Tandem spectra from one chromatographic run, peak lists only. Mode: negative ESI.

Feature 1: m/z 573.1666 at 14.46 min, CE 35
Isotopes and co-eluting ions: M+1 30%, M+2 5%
+++ > 30 %: 386.1603,396.7096,397.3244,401.0490,437.1374,439.4890,492.5668,500.8245,555.3438 | ++ 5–30 %: 304.1574,321.8738,377.2881,386.8961,411.1666,417.1782,458.3344,462.1548,491.2952,528.5283,556.5707

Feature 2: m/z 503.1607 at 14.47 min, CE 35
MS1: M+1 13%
+++ > 30 %: 203.0485,221.2198,261.3091,327.0764,399.1925,429.3805,485.2515 | ++ 5–30 %: 258.1769,301.2202,318.2307,323.0966,329.2611,335.0529,441.1550,454.8623,466.9597

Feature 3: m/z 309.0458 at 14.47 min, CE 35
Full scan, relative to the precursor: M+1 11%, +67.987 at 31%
+++ > 30 %: 291.0643 | ++ 5–30 %: 132.9423 | + ≤ 5 %: 175.0553

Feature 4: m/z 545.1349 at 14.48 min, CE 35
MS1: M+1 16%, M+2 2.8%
+++ > 30 %: 413.0574 | ++ 5–30 %: 305.0122,375.1278,409.0933,457.1775 | + ≤ 5 %: 261.2174,323.2186,473.0837

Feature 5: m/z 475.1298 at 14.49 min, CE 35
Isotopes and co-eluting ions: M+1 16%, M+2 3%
+++ > 30 %: 133.1175,456.2166 | ++ 5–30 %: 171.0678,264.8465,271.0602,297.1708,298.9430,303.1366,306.3627,341.1188,375.0601,377.1871,387.0367,430.2484,431.2644,444.2207,455.2356,457.2453 | + ≤ 5 %: 339.0630,384.9009

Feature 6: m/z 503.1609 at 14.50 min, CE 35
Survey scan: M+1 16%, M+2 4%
+++ > 30 %: 178.9729,278.9034,321.0488,330.1930,405.2683,410.9253,428.8779 | ++ 5–30 %: 221.2315,299.0450,331.1689,333.1891,339.2733,341.3013,373.1393,393.2592,459.0239,484.9458

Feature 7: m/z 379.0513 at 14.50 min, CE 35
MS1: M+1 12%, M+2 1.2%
+++ > 30 %: 203.0701,204.0807 | ++ 5–30 %: 160.1910,205.9957,283.2836,306.7976,320.2792,338.7877,342.3311,362.0142,363.1313 | + ≤ 5 %: 205.0794,265.1067,349.9403

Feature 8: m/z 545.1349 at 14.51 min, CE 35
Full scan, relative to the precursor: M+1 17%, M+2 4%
+++ > 30 %: 413.1384 | ++ 5–30 %: 204.1629,205.1503,305.0699,375.0262,398.9816,415.0673,431.0064,446.2584,453.1937,487.1382 | + ≤ 5 %: 202.8545,209.0424,322.9709,519.3146

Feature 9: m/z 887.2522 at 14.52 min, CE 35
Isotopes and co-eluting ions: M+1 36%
+++ > 30 %: 645.3984 | ++ 5–30 %: 461.3085,683.0309 | + ≤ 5 %: 382.8476,657.3688,710.9061,757.0226

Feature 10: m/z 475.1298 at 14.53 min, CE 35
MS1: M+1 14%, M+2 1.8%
+++ > 30 %: 132.9288,303.2757,341.1143,385.1461,387.1159 | ++ 5–30 %: 202.9064,226.0067,270.2106,298.9432,312.9810,345.3275,371.0629,409.4525,431.1225,432.8897,439.0218,440.1920,441.0599,457.1072,458.2814 | + ≤ 5 %: 301.1540,328.9648,382.9258

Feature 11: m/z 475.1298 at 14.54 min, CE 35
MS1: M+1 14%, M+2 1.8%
+++ > 30 %: 389.1085 | ++ 5–30 %: 133.8740,253.9962,342.0629,378.1731,386.2856,417.9730,432.2200,458.0957 | + ≤ 5 %: 143.0084,204.1116,234.1335,240.9374,280.9913,300.1379,316.1698,326.2283,374.1633,410.2986,413.9271

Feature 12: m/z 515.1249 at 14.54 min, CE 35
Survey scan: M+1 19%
+++ > 30 %: 304.2590,381.0617,400.4008,497.2735 | ++ 5–30 %: 321.2941,339.1846,394.0308,398.9636,427.1898,440.9758,452.7311,468.8406

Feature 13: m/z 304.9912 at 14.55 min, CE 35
+++ > 30 %: 133.0252 | ++ 5–30 %: 114.9220

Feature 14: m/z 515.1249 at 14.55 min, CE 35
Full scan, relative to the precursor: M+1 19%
+++ > 30 %: 313.0344,383.1393,499.0568 | ++ 5–30 %: 202.9362,337.0164,340.8055,345.1949,379.0704,427.2227,481.1275

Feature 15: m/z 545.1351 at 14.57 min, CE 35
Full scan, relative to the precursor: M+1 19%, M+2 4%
+++ > 30 %: 203.1413,369.1372,485.0375,527.2662 | ++ 5–30 %: 373.1879,429.3997,454.9846,501.9203

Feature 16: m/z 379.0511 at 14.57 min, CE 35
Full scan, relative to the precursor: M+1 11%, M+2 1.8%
+++ > 30 %: 203.0150 | ++ 5–30 %: 319.1107 | + ≤ 5 %: 193.2361,344.0743,351.2768

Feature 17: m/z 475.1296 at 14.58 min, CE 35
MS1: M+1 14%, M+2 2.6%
+++ > 30 %: 389.2482 | ++ 5–30 %: 134.0525,234.0519,247.1208,259.2591,273.0662,290.9980,300.0022,316.0381,342.1891,378.1258,387.6650,413.2818,415.0768,416.0140,457.9376 | + ≤ 5 %: 241.0305,251.9792,304.2030,409.4824

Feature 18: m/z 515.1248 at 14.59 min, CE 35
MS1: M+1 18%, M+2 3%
+++ > 30 %: 321.0368,339.2156,381.2796,427.9415,429.2953,497.1765 | ++ 5–30 %: 303.1900,323.0703,343.1870,398.8052,455.0150,471.4120

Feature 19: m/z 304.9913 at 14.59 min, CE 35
+++ > 30 %: 132.9268 | ++ 5–30 %: 114.9546

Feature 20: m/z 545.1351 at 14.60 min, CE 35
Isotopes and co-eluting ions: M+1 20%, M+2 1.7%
+++ > 30 %: 203.1203 | ++ 5–30 %: 295.1753,333.2052,340.2582,349.2528,368.9521,372.9596,381.2347,465.0416,500.9296,527.0864 | + ≤ 5 %: 411.1691

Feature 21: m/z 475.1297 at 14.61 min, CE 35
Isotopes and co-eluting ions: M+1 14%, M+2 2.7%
+++ > 30 %: 389.2434 | ++ 5–30 %: 234.1423,273.2253,324.6512,334.2956,341.1207,342.1916,372.3132,378.2441,457.9921 | + ≤ 5 %: 299.7606,302.0573,387.0534,410.0641,446.0855

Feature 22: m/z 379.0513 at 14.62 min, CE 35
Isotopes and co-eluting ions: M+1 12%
+++ > 30 %: 203.0895,275.1442,319.1135,341.1588,361.0776 | ++ 5–30 %: 132.9641,215.2050,242.9993,335.0669,360.1729 | + ≤ 5 %: 115.0854,199.9429,231.2233,245.0546,272.9123,307.2048,346.8759,359.1477

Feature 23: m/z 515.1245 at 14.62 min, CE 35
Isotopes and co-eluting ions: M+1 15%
+++ > 30 %: 379.1214,380.9028,411.2495,428.3992,453.0994 | ++ 5–30 %: 171.9062,172.7931,174.8253,207.2661,339.2782,341.1503,343.1853,385.0643,399.0242,427.0894,470.6530,497.3595

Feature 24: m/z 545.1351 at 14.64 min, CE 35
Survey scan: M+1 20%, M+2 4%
+++ > 30 %: 203.1047,459.9593,527.2604 | ++ 5–30 %: 240.2273,303.1255,369.0563,429.2712,464.3845,465.3575

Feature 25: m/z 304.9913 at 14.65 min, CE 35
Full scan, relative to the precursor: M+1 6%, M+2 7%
+++ > 30 %: 132.9409 | ++ 5–30 %: 114.9973

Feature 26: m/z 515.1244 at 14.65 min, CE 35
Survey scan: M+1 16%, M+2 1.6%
+++ > 30 %: 381.0497,383.1911,411.4187,418.8319,487.0398 | ++ 5–30 %: 337.2465,358.1602,397.3779,473.1646,499.2944

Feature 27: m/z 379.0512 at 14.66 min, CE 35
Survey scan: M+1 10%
+++ > 30 %: 203.0753,274.9085,361.0435 | ++ 5–30 %: 205.1249,244.9231,272.8005,291.0175,319.1032,334.8849,341.3083 | + ≤ 5 %: 217.1477,240.8521,257.1670,304.9486,337.0513

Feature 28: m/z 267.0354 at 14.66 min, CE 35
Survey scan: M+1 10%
+++ > 30 %: 132.9871,221.0456 | ++ 5–30 %: 86.9868,112.9060,136.9675,154.9800,160.9949,165.0978,179.1760,194.9386,218.8060,223.2841,224.9492,236.8867,249.2713 | + ≤ 5 %: 115.0111,193.1606,194.1356

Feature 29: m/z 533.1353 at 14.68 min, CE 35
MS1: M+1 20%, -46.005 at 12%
+++ > 30 %: 191.0749,428.4987 | ++ 5–30 %: 308.0635,311.2958,321.2693,329.0434,343.3004,383.3976,417.2743,427.0706,435.3730,448.0460,515.2639 | + ≤ 5 %: 399.1875

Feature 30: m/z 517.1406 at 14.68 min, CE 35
+++ > 30 %: 299.8410,383.1047,397.3609,499.3751 | ++ 5–30 %: 175.0496,307.0262,340.8790,343.2334,344.9943,346.9674,381.8884,401.2098,416.9798,419.1184

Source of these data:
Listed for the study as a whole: Petroselinum crispum, blank sample
Instrument: LTQ-FT (Thermo Fisher Scientific)
This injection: cultivar: Paramount; treatment: cultivation shelf grown; organism: Petroselinum crispum; tissue: shoot
Title: LC-MS analysis of parsley
